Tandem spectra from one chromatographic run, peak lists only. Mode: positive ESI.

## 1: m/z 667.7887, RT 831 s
667.7867 (100), 157.1000 (9), 175.1316 (8), 665.7850 (8), 447.2837 (8), 108.0870 (7), 666.1983 (6), 621.4164 (5), 389.2497 (5), 563.3791 (5)

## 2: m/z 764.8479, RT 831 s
764.8498 (100), 679.4332 (12), 762.8471 (12), 753.4922 (12), 175.1342 (12), 745.4966 (10), 665.4266 (9), 507.2973 (9), 519.3045 (9), 285.1727 (9)

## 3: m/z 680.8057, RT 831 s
505.3302 (100), 115.0749 (92), 438.2878 (81), 677.4510 (81), 518.3323 (79), 175.1331 (76), 677.7852 (75), 283.1699 (73), 117.0960 (67), 409.2590 (66)

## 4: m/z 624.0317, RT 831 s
622.0287 (100), 540.0045 (15), 477.9896 (7), 558.0178 (5), 393.9681 (5), 475.9934 (4), 455.9843 (3)

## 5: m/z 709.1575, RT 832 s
706.8005 (100), 706.1299 (99), 533.3129 (84), 707.1350 (80), 482.8114 (75), 395.2526 (74), 409.2693 (71), 482.3248 (65), 682.1290 (65), 482.2958 (64)

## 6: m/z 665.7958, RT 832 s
622.0255 (100), 175.1308 (67), 663.1136 (64), 621.4208 (63), 663.4448 (59), 663.9345 (53), 663.6830 (52), 563.3730 (49), 215.1435 (46), 389.2486 (46)

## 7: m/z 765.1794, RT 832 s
765.1803 (100), 763.5201 (16), 711.8246 (16), 177.1157 (12), 233.1742 (10), 440.2803 (9), 468.7900 (9), 563.3599 (9), 565.3446 (9), 438.2827 (9)

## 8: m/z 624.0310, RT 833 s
622.0283 (100), 540.0065 (14), 558.0175 (5), 477.9874 (4), 624.0309 (4), 475.9930 (3)

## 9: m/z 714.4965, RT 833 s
712.1392 (100), 711.4661 (85), 711.8223 (76), 453.8022 (62), 712.4855 (62), 445.2782 (59), 712.4734 (56), 447.2969 (53), 540.4781 (51), 344.2153 (49)

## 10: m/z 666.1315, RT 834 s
438.2864 (100), 175.1302 (78), 496.3206 (76), 505.3332 (65), 389.2461 (56), 563.3769 (54), 663.4349 (50), 663.1136 (49), 313.1966 (46), 525.3509 (46)

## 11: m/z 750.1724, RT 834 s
750.1758 (100), 175.1317 (24), 117.0916 (22), 274.1701 (17), 746.4756 (16), 380.2432 (14), 482.3151 (14), 389.2349 (14), 679.4559 (13), 709.4648 (13)

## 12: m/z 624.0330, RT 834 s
622.0283 (100), 540.0054 (13), 477.9865 (6), 558.0186 (3)

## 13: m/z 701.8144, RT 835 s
701.8054 (100), 157.1202 (20), 166.1284 (13), 700.2095 (13), 175.1358 (12), 699.9469 (12), 179.1138 (12), 663.4453 (12), 431.2806 (11), 649.3105 (11)

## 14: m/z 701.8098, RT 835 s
701.8128 (100), 700.2372 (12), 233.1785 (12), 179.1085 (11), 700.1904 (10), 108.0862 (10), 448.2854 (10), 648.1078 (9), 505.3288 (9), 389.2471 (9)

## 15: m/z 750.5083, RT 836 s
750.5069 (100), 175.1281 (10), 447.2894 (9), 244.1588 (8), 747.5093 (7), 748.2440 (7), 390.2477 (6), 735.4561 (6), 487.3202 (6), 674.6974 (6)

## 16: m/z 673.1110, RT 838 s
673.1185 (100), 648.4371 (52), 670.4276 (49), 117.0916 (42), 380.7575 (40), 563.3774 (37), 447.2911 (36), 402.2502 (36), 554.3541 (35), 247.8296 (33)

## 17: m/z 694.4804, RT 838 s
467.8154 (100), 692.1290 (98), 431.2742 (96), 692.7960 (72), 389.2476 (66), 373.2399 (59), 691.4401 (59), 460.2941 (51), 667.4526 (51), 515.3313 (49)

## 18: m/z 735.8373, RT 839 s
735.8314 (100), 172.1068 (22), 733.4911 (18), 607.0475 (14), 733.8188 (14), 496.3303 (12), 330.1790 (11), 233.1664 (11), 734.1437 (10), 687.1458 (10)

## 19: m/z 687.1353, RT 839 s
687.1327 (100), 667.4442 (10), 505.3326 (10), 186.1196 (10), 685.4553 (8), 389.2449 (7), 108.0911 (7), 673.1276 (7), 621.4454 (7), 137.1071 (7)

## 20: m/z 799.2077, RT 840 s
799.2090 (100), 244.1588 (18), 795.5350 (16), 745.8643 (16), 497.3373 (15), 175.1361 (14), 797.2009 (14), 577.3887 (13), 634.4164 (13), 741.1517 (11)

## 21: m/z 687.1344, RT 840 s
687.1320 (100), 157.1028 (6), 175.1324 (6), 137.1107 (6), 621.4180 (6), 505.3323 (6), 108.0866 (5), 467.8210 (5), 467.3054 (5), 195.1444 (5)

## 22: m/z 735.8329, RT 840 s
735.8318 (100), 186.1257 (10), 716.4953 (9), 115.0760 (7), 157.1269 (7), 682.1326 (6), 389.2478 (6), 733.4940 (6), 438.2894 (6), 682.7964 (6)

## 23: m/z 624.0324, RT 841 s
622.0289 (100), 540.0046 (14), 477.9870 (5), 558.0161 (5), 475.9929 (3), 624.0294 (3)

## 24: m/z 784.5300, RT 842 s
784.5305 (100), 782.5111 (14), 730.8296 (13), 641.9375 (11), 389.2586 (10), 737.4860 (9), 100.0883 (9), 731.1741 (9), 466.8099 (8), 475.3087 (8)

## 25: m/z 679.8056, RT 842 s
389.2512 (100), 677.4564 (97), 438.2872 (96), 678.1185 (96), 467.3121 (86), 438.7916 (85), 380.2423 (84), 175.1339 (82), 496.3237 (78), 447.2910 (76)

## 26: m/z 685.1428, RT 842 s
467.3111 (100), 682.4576 (68), 186.1234 (58), 409.2657 (54), 682.1239 (51), 682.8036 (51), 447.2919 (49), 554.3823 (47), 683.1371 (47), 203.1149 (47)

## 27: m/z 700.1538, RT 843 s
416.3169 (100), 697.4706 (94), 554.3641 (71), 697.1519 (63), 233.1717 (55), 447.2943 (51), 261.1534 (51), 175.1324 (46), 323.2739 (45), 314.2012 (44)

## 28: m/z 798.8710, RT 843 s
798.8672 (100), 740.8469 (13), 735.8423 (13), 548.3397 (12), 735.4959 (12), 630.1325 (12), 248.1492 (11), 701.4802 (10), 702.7220 (10), 438.7863 (10)

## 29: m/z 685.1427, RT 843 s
389.2456 (100), 682.1201 (64), 447.2908 (58), 621.4136 (53), 467.3091 (50), 505.3275 (47), 682.7977 (43), 438.2812 (41), 117.0926 (39), 175.1322 (39)

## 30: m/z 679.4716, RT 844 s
438.2888 (100), 677.4593 (64), 496.8344 (53), 409.2640 (44), 447.2910 (40), 496.3267 (37), 525.3485 (36), 467.3051 (35), 389.2480 (31), 505.3247 (31)

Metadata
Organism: Homo sapiens
Mass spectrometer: maXis
Study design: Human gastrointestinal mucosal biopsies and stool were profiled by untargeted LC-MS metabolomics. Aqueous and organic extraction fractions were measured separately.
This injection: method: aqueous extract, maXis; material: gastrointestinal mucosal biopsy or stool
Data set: Human dataset
MassIVE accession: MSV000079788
